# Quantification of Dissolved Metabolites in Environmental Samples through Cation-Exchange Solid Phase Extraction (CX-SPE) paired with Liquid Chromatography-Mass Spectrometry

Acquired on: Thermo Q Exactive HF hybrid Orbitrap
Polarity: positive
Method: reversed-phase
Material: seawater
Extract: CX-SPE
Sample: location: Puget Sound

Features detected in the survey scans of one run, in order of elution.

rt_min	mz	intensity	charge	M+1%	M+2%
0.90	245.099	1.6e5	-	-	-
0.90	231.061	1.4e5	-	-	-
0.90	257.110	1.2e5	-	-	-
0.90	128.046	1.2e5	-	-	-
0.90	99.068	4.3e5	-	-	-
0.90	102.128	3.8e5	-	-	-
0.90	219.134	3.5e5	-	-	-
0.90	173.067	3.3e5	-	-	-
0.90	112.051	2.7e5	-	-	-
0.90	127.050	2.7e5	-	-	-
0.90	293.996	2.6e5	-	-	-
0.90	345.007	2.5e5	-	-	-
0.90	170.078	2.5e5	-	-	-
0.90	272.023	2.5e5	-	-	-
0.90	156.052	2.4e5	-	-	-
0.90	231.134	2.4e5	-	-	-
0.90	367.071	2.4e5	-	-	-
0.90	244.104	2.2e5	-	-	-
0.90	143.056	2.1e5	-	-	-
0.90	232.093	2.0e5	-	-	-
0.90	209.016	1.9e5	-	-	-
0.90	143.045	1.8e5	-	-	-
0.90	104.107	1.5e5	-	-	-
0.90	180.066	1.5e5	-	-	-
0.90	181.061	1.4e5	-	-	-
0.90	226.119	1.4e5	-	-	-
0.90	275.985	1.4e5	-	-	-
0.90	126.066	1.2e5	-	-	-
0.90	273.108	1.1e5	-	-	-
0.90	285.108	9.1e4	-	-	-
0.91	208.097	4.5e5	-	-	-
0.91	326.996	4.1e5	-	-	-
0.91	158.081	3.6e5	-	-	-
0.91	156.102	3.6e5	-	-	-
0.91	280.991	3.4e5	-	-	-
0.91	138.091	3.2e5	-	-	-
0.91	172.060	3.2e5	-	-	-
0.91	224.092	3.2e5	-	-	-
0.91	199.108	3.1e5	-	-	-
0.91	185.092	2.9e5	-	-	-
